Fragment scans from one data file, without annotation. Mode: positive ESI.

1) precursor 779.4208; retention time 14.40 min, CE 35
510.2291/29 609.2979/67 610.3011/21 618.8782/11 632.8764/48 633.3782/38
633.8795/13 709.9139/16 716.7261/46 717.0605/62 717.3946/31 717.7282/14
720.3877/10 726.0578/99 726.3920/100 726.7267/61 727.0604/20 740.4064/11
740.7382/14 743.7338/16 744.0665/19 744.4022/12 749.7370/100 750.0712/99
750.4056/60 750.7388/28 756.0743/12 767.7472/12

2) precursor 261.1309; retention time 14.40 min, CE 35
106.0649/5 135.0026/4 217.1047/7 219.8975/27 220.0111/5 233.1646/5
237.9081/100 238.9100/3 238.9450/8 239.0226/4 242.1037/3 243.1005/20
243.1130/6 243.1374/3 243.1739/2 243.2105/10 255.9186/14

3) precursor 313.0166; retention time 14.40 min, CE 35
149.0229/5 181.0832/5 205.0866/3 233.0216/11 255.1215/2 257.2488/3
264.1492/5 271.9169/5 271.9525/4 271.9897/53 272.9511/2 272.9866/12
289.9283/2 290.0003/100 290.9969/28 295.0063/6 295.2282/3 308.0109/41
309.0075/10 313.0169/13

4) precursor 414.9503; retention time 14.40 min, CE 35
218.9694/100 219.9728/4 397.2944/3

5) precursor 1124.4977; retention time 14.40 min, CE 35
823.3793/5 826.9086/5 858.9077/6 859.4091/7 916.4241/6 1016.4599/5
1016.9627/5 1032.9703/9 1033.4714/11 1033.9727/6 1034.4728/6 1051.4785/7
1051.9825/5 1060.4974/14 1061.0016/16 1061.5009/11 1062.0012/5 1064.9698/10
1065.4711/17 1065.9719/12 1083.4948/9 1083.9952/13 1084.4954/9 1092.4998/67
1093.0005/100 1093.5010/63 1094.0015/16 1098.4700/5

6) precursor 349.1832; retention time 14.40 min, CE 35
175.0334/5 218.9692/100 219.9726/6 280.8902/2 291.1199/4 302.8889/3
302.9152/3 305.1566/7 321.0230/4 325.8708/18 326.8772/3 331.1525/11
349.1829/69

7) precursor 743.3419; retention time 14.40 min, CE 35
382.1716/11 497.1985/33 504.7699/37 505.2711/20 578.3044/46 578.8054/29
579.3062/10 594.2147/8 648.6270/15 648.9607/14 651.8385/15 652.3396/12
654.3010/25 654.6352/30 654.9694/16 678.3525/9 680.3492/100 680.8504/76
681.3526/30 687.6566/9 723.2601/13 725.9897/18 726.3229/18 726.6568/12
731.6637/30 731.9954/45 732.3281/29 732.6617/13

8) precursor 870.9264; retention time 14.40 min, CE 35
827.4299/53 827.6790/100 827.9275/94 828.1764/58 828.4262/28 828.6770/11
828.9274/2

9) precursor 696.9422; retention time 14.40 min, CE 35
662.1434/59 662.3435/100 662.5432/97 662.7432/62 662.9435/33 663.1439/13
663.3447/4

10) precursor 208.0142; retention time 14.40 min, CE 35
166.8988/2 171.9931/1 184.9092/2 184.9691/2 185.9610/1 185.9877/4
189.9590/1 190.0036/35 190.9986/2 208.0141/100

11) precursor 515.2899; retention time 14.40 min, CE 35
246.1810/2 298.1186/3 357.2131/3 369.1556/3 375.2237/6 426.1769/9
474.2919/15 475.2949/3 479.2411/5 479.7424/3 502.2753/4 506.2845/100
506.7852/59 507.2879/14

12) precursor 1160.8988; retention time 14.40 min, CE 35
1102.9052/54 1103.2369/100 1103.5676/92 1103.8993/56 1104.2321/23 1104.5660/4

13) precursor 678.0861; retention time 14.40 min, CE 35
256.0800/4 274.0908/100 275.0942/11 292.1014/39 293.1042/3 299.1376/7
327.1329/4 366.1385/7 445.7211/3 454.1549/8 564.5476/13 564.7975/18
565.0480/19 565.2975/4 605.0588/5 605.3118/8 605.5629/8 657.2347/43
658.2374/12 659.2385/2 661.4517/2 664.3419/7

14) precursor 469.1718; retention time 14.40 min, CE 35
169.0607/100 170.0641/5 301.1182/4 407.1710/5 408.9330/2 426.9434/17
427.9450/3 444.9541/21 445.9566/4

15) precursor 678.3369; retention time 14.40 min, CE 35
256.0792/5 274.0901/100 275.0934/11 292.1006/49 293.1041/6 299.1372/8
327.1314/6 366.1379/7 445.7205/5 454.1538/9 558.2961/4 564.5457/15
564.7978/29 565.0485/21 565.2992/10 576.3274/4 605.3124/8 605.5621/8
657.2347/44 658.2373/12 661.4500/5 664.3428/7

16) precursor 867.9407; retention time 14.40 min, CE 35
827.4277/16 827.6775/28 827.9277/27 828.1781/16 828.4284/8 833.6773/12
833.9284/12 834.1784/8 838.6827/8 843.1845/8 843.9312/8 844.1807/13
844.4306/11 846.9300/16 847.1806/30 847.4313/28 847.6817/17 847.9327/9
849.9308/13 850.1806/24 850.4306/22 850.6811/15 854.4330/54 854.6830/100
854.9325/93 855.1826/60 855.4328/28 855.6830/8

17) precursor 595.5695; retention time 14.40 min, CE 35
337.6704/3 440.2367/5 454.1394/8 482.6506/12 483.1524/5 506.5286/3
527.2674/20 528.2705/5 537.2783/3 542.1877/11 542.6884/7 543.8791/11
544.2099/18 544.5431/12 544.8764/6 549.8824/100 550.2167/73 550.5508/38
550.8841/10 551.2155/3 556.1845/13 556.6856/6 576.2233/3 580.5643/5
580.8984/3 583.8911/6 584.2234/6 584.5575/3

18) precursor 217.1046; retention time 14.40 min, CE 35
80.9479/8 113.9636/14 121.1012/5 131.9742/8 133.1013/6 135.1168/5
147.1166/8 155.0701/12 161.0959/2 161.1324/12 173.0805/7 175.0756/5
175.0863/4 176.9719/91 189.0910/9 189.1018/9 194.0110/43 194.9825/100
198.1127/9 198.1491/2 199.0964/6 199.1101/7 199.1526/86 200.1283/6
200.1544/3 201.0516/4 208.0139/21 212.9843/9

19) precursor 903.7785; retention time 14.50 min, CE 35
685.0362/2 752.3947/19 752.7286/24 753.0626/14 753.3971/5 806.4130/75
806.7465/100 807.0801/65 807.4137/31 807.7475/7

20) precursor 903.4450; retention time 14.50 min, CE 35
752.3948/17 752.7289/20 753.0630/13 753.3973/5 806.4131/72 806.7467/100
807.0803/70 807.4142/30 807.7481/7

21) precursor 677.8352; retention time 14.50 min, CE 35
274.0916/100 275.0952/9 292.1022/35 299.1385/7 366.1390/5 454.1556/6
564.5477/18 564.7987/23 565.0502/12 565.2999/4 605.3119/3 605.5625/3
657.2342/43 658.2375/9

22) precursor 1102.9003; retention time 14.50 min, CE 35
915.4950/5 915.8274/3 936.8260/5 1007.5494/4 1038.8877/5 1039.2227/4
1052.2208/5 1058.2241/4 1058.5573/5 1058.8915/3 1060.2216/3 1060.5608/4
1069.8937/4 1070.2264/6 1070.5596/7 1070.8914/4 1073.8887/3 1075.5662/11
1075.8989/31 1076.2321/40 1076.5651/26 1076.8975/9 1081.5686/37 1081.5729/6
1081.9025/100 1082.2351/100 1082.5679/54 1082.9008/18

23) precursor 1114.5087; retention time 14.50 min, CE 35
680.3482/20 680.8497/14 694.3619/10 744.8697/11 745.3705/8 808.8992/18
809.3993/16 857.4073/12 857.9030/23 858.4019/14 866.4124/77 866.9136/67
867.4148/22 942.9213/19 943.4220/18 943.9231/7 1033.9924/16 1034.4937/17
1047.9902/21 1048.4878/35 1048.9867/23 1049.4844/7 1056.9954/91 1057.4962/100
1057.9971/43 1096.9927/14 1097.4891/18 1097.9872/10

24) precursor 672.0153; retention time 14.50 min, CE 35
613.6341/14 635.0783/23 635.3279/37 635.5790/24 638.6690/25 638.8355/61
639.0025/61 639.1697/54 639.3359/30 639.5021/15 642.6460/15 642.9818/15
646.8423/18 657.1743/48 657.3410/82 657.5080/100 657.6749/74 657.8416/53
658.0092/21 660.3422/20 660.5089/21 660.6771/20 661.3483/44 661.5154/87
661.6825/93 661.8495/70 662.0169/43 662.1834/21

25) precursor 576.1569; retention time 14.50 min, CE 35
201.0870/94 314.1713/15 438.8888/37 481.5703/25 481.9034/19 547.5744/35
547.7178/33 547.8603/39 548.0045/29 548.1480/12 558.7204/13 559.0043/14
561.0053/16 561.1501/23 561.4363/15 562.1544/16 562.2957/24 562.4382/11
563.4355/21 563.5791/100 563.7222/92 563.8649/93 564.0078/43 564.1516/17
567.1570/30 567.3008/16 567.4431/42 568.7245/11

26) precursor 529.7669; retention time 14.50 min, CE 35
166.0862/16 221.1284/3 249.1233/5 267.1339/79 268.1375/11 396.7034/7
397.2048/3 419.2287/9 424.2247/3 424.7165/5 425.2166/3 429.7083/4
433.2297/10 433.7314/4 437.2392/9 438.2207/21 438.7185/15 439.2164/5
447.2271/95 447.7285/47 448.2297/9 493.2515/9 511.7563/11 512.2496/6
512.7513/6 520.7613/100 521.2625/54 521.7645/11

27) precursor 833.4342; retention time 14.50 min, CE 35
440.1773/16 441.1803/2 614.3460/2 636.3448/10 642.8563/2 648.3592/3
650.3140/7 654.3567/27 655.3597/7 657.3660/6 657.8664/3 685.8760/4
714.3866/9 714.8875/3 733.3934/100 733.8946/70 734.3951/17 742.8961/14
743.3982/5 747.3662/14 748.3715/5 804.4358/40 805.4390/13 815.4215/5
815.9228/2 822.4468/57 823.4494/20 824.4367/3

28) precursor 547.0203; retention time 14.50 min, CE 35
506.5063/4 506.7571/4 526.0095/62 526.2602/69 526.5106/40 526.7609/21
527.0114/6 529.0098/7 529.2600/12 529.5112/8 529.7606/4 533.5123/92
533.7627/100 534.0129/65 534.2630/29 534.5136/9 538.0143/65 538.2649/58
538.5152/29 538.7659/13 539.0170/3

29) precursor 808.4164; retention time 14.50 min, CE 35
323.2080/12 557.3005/38 557.8019/20 558.3039/10 592.8382/21 593.3382/15
606.8353/100 607.3365/71 607.8388/25 608.3394/7 630.3972/8 701.4352/67
702.4379/27 707.3550/29 707.6045/43 707.8553/44 708.1042/22 708.3568/8
775.1985/20 775.3980/9 791.2031/8 791.2776/10 794.2100/28 794.4092/49
794.6091/59 794.8104/46 795.0095/7 795.2101/13

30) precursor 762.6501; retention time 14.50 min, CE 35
288.1192/8 671.9489/8 672.2852/8 690.6250/20 690.9588/23 691.2938/11
693.2810/24 693.6153/24 693.9494/16 694.2833/8 701.6312/8 701.9647/9
722.9634/33 723.2988/34 723.6322/23 723.9670/14 727.6363/8 729.3050/8
735.3121/17 735.6477/19 735.9807/13 741.3169/98 741.6511/100 741.9847/79
742.3171/47 742.6510/14 744.9714/11 745.3052/7

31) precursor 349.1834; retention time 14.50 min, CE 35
168.1014/5 169.1049/3 175.0337/4 185.0915/2 198.0581/4 199.0616/9
200.0537/36 201.0571/15 218.9695/100 219.9730/5 235.0941/3 263.1389/3
280.8897/3 282.0713/4 291.0860/6 291.1203/6 302.9137/3 305.1570/4
325.8710/11 327.1233/3 331.1529/7 349.1830/26

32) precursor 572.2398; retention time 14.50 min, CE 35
189.0870/23 217.0818/37 457.2656/15 491.1717/16 491.6723/9 495.2049/10
532.1874/7 532.8998/11 546.9781/13 547.2283/14 547.4805/11 551.7369/23
551.9873/26 552.2382/18 552.4857/12 556.2395/90 556.4901/100 556.7403/72
556.9911/31 557.2413/19 557.4910/8 558.9814/7 559.2334/9 561.9100/9
562.7362/9 563.2341/23 563.4846/9 563.7362/9

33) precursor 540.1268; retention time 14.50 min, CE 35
271.0434/4 404.2309/79 404.9010/19 457.9070/30 501.4366/31 507.6105/5
512.2754/18 512.4423/23 513.7829/25 514.2830/19 514.9443/8 515.1102/100
515.2753/38 515.4425/29 515.6128/8 518.1107/4 518.2777/39 518.4438/22
521.1105/5 526.2880/9 526.4547/39 526.6227/9 526.7907/6 526.9581/8
531.1235/5 531.2888/9 532.2931/19 532.4624/5

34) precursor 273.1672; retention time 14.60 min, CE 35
105.0699/10 132.1017/5 170.0962/5 182.0960/5 196.1119/100 211.0705/27
212.1644/7 215.1254/11 227.1750/8 229.0998/6 231.0901/9 231.8987/6
237.1234/7 249.1007/10 249.9095/5 249.9253/14 250.1039/5 250.1194/21
250.8777/34 250.9011/4 251.1135/28 254.9146/8 255.1343/28 255.1490/4
255.1728/10 255.2105/9 256.0625/4 257.1386/7

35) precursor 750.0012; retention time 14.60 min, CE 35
217.0818/10 288.1190/30 316.1139/5 399.1505/4 417.1614/28 514.1779/16
532.1887/19 585.2145/14 603.2251/13 623.2732/19 623.7745/11 666.7887/89
667.2901/61 667.7905/15 671.9728/4 672.3076/7 677.9764/30 678.3101/27
678.6451/9 690.2568/6 723.3308/100 723.8327/77 724.3316/30 724.8326/8
728.6636/5 737.9941/27 738.3278/18 738.6622/8

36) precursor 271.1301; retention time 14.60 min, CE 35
161.0645/2 183.0776/4 196.0855/3 205.0907/4 218.0986/2 227.1039/13
233.0695/2 249.1169/100 250.1196/2

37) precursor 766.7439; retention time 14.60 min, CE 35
617.6902/6 618.0242/6 631.6936/7 632.0279/7 654.7010/6 655.0346/7
656.3782/6 656.7114/6 660.7047/8 661.0383/10 666.7087/6 667.0422/6
693.0445/11 693.3812/25 693.7163/23 694.0503/13 694.3852/5 699.0482/74
699.3828/100 699.7177/66 700.0524/30 700.3886/8 737.0628/6 737.3961/7
754.7367/12 755.0689/20 755.4014/16 755.7344/9

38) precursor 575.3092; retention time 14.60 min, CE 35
443.2305/6 492.5341/13 492.7848/14 493.0351/9 503.3066/6 513.6166/11
513.9511/9 520.0344/6 520.2906/23 520.5413/23 520.7920/13 521.0432/6
524.5372/53 524.7906/100 525.0420/81 525.2935/44 525.5447/17 525.7960/6
537.2966/9 537.6315/7 553.0477/9 553.2977/11 553.5489/7 557.5503/15
557.8008/16 558.0514/10 565.6599/15 565.9942/13

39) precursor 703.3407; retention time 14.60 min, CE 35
527.7508/5 528.2523/2 541.2504/5 541.7522/3 563.2821/2 612.8038/5
613.3051/3 618.2879/100 618.7888/61 619.2897/15 673.2934/6

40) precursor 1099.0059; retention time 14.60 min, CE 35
1012.0060/84 1012.5072/100 1013.0082/57 1013.5087/12

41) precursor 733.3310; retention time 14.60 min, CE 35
371.1187/5 388.2304/7 389.1294/10 445.2513/62 446.2541/12 525.1566/5
543.1679/9 555.8143/4 561.1781/16 574.2940/58 575.2957/13 632.3010/22
632.8036/9 645.3312/100 646.3342/23 675.0064/59 675.3406/71 675.6750/40
675.8175/6 676.0073/23 690.2371/14 708.2458/18 709.2504/4 715.3183/5
715.8166/8 716.3098/5 724.3260/17 724.8274/8

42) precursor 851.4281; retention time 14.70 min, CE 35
311.1339/25 382.1711/16 472.2757/24 615.7927/60 616.2941/36 628.3769/21
682.3262/23 728.3671/30 728.8682/21 742.3665/27 742.8671/18 775.4454/23
784.9089/100 785.4118/76 785.9110/23 798.9065/85 799.4076/75 799.9085/25
807.9117/77 808.4128/62 808.9139/17 820.4276/45 820.9286/39 832.3878/15
833.4159/15 833.9159/20 842.4222/56 842.9215/43

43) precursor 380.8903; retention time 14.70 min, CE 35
120.0807/52 121.0840/4 129.1022/2 205.0860/11 226.1548/3 267.1490/100
268.1525/17 275.1275/7 295.1438/39 296.1469/6 301.7027/11 302.2042/2
334.1835/6 334.6853/2 347.8671/6 348.2015/4 350.2288/51 350.7305/18
351.2314/3

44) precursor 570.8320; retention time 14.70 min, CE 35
226.1544/3 267.1487/56 268.1520/8 295.1436/64 296.1469/10 301.7022/7
350.2285/25 350.7301/9 374.2286/3 397.1903/11 423.7628/100 424.2642/39
424.7653/6 442.2120/13 443.2154/3 455.7497/11 456.2514/5 474.3028/16
475.3056/3 497.2970/12 497.7982/7 498.2951/7 498.7959/3 512.2921/9
512.7932/5 521.2972/15 521.7984/8 553.3128/3

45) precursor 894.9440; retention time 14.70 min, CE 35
311.1333/17 382.1708/12 559.3074/30 615.7923/31 616.2937/20 682.3259/21
715.4089/19 784.9087/14 828.4244/28 828.9261/20 842.4222/41 842.9234/40
843.4224/14 851.4275/100 851.9286/84 852.4299/25 862.4840/20 863.9436/30
864.4441/29 870.9333/17 871.4312/14 876.9338/18 877.4335/23 879.9387/16
880.4420/14 885.9382/49 886.4380/42 886.9358/13

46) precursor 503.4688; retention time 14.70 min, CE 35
264.1503/10 303.1775/40 328.6714/8 416.2614/73 417.2644/13 443.2405/6
453.7493/8 454.0001/9 456.2461/17 456.4968/14 456.7477/7 460.7495/18
460.9996/16 461.2506/8 471.7215/6 486.0109/26 486.2615/27 486.5123/17
486.7628/7 492.6615/7 492.8633/9 493.0098/82 493.0612/8 493.2604/100
493.5104/60 493.7609/28 494.0116/10 496.2639/11

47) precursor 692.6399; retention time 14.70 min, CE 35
217.0818/100 288.1190/70 417.1609/50 514.1779/23 532.1882/32 537.2301/21
580.7460/67 581.2477/41 585.2150/24 603.2259/25 620.6146/34 620.9490/37
637.2883/80 637.7896/53 638.2897/24 644.0026/21 650.0067/50 656.5904/21
661.8312/22 665.6362/30 671.3003/25 671.9737/25 680.6335/77 680.9668/97
681.3017/41 684.1076/50 684.3575/66 684.6087/34

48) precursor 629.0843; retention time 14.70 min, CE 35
416.2614/100 417.2647/20 524.6335/42 524.9679/35 525.3024/16 545.3042/84
546.3067/24 561.6435/41 561.9776/32 567.6481/15 590.3174/29 590.6520/23
592.3108/19 592.5667/24 592.8161/43 593.0675/23 593.3170/21 597.0692/34
597.3205/35 597.5706/26 604.6630/15 604.9969/17 613.9964/30 614.3301/30
614.6648/17 618.0794/19 620.3273/20 620.5756/23

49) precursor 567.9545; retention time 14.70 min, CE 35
219.1326/27 283.1393/38 311.1343/96 312.1376/16 354.1757/5 382.1715/100
383.1738/19 439.1927/8 464.2067/5 472.2757/44 495.2449/6 495.5791/10
501.5935/6 501.7375/6 507.2636/16 532.9400/38 533.2738/35 533.6090/7
537.7426/19 538.2448/12 538.7424/2 550.1245/7 555.9491/18 556.2778/13
556.6107/27 556.9373/2 556.9435/5 560.8233/3

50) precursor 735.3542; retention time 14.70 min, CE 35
227.1024/3 311.1351/3 357.1763/6 358.1972/35 359.2001/6 381.2123/2
382.2100/2 410.2034/5 428.2137/14 453.1987/3 482.2609/3 499.2876/7
509.2719/6 510.2574/4 511.2535/2 527.2819/84 528.2854/21 584.2920/100
585.2952/27 656.3243/38 657.3268/11 660.8015/5 661.3017/4 669.8078/2
695.3214/6 713.3346/56 714.3375/18 726.3474/16

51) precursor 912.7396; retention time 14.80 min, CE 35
492.2242/13 704.3017/16 722.3137/50 723.3190/19 805.0230/19 805.3575/22
805.6933/18 824.0303/15 824.3654/24 824.6960/16 842.7067/20 843.0414/25
843.3759/14 845.3819/68 845.8840/56 846.3822/31 851.7086/31 852.0422/49
852.3754/35 852.7069/20 857.7125/85 858.0473/100 858.3813/79 858.7139/25
900.7327/25 901.0640/55 901.3964/45 901.7310/21
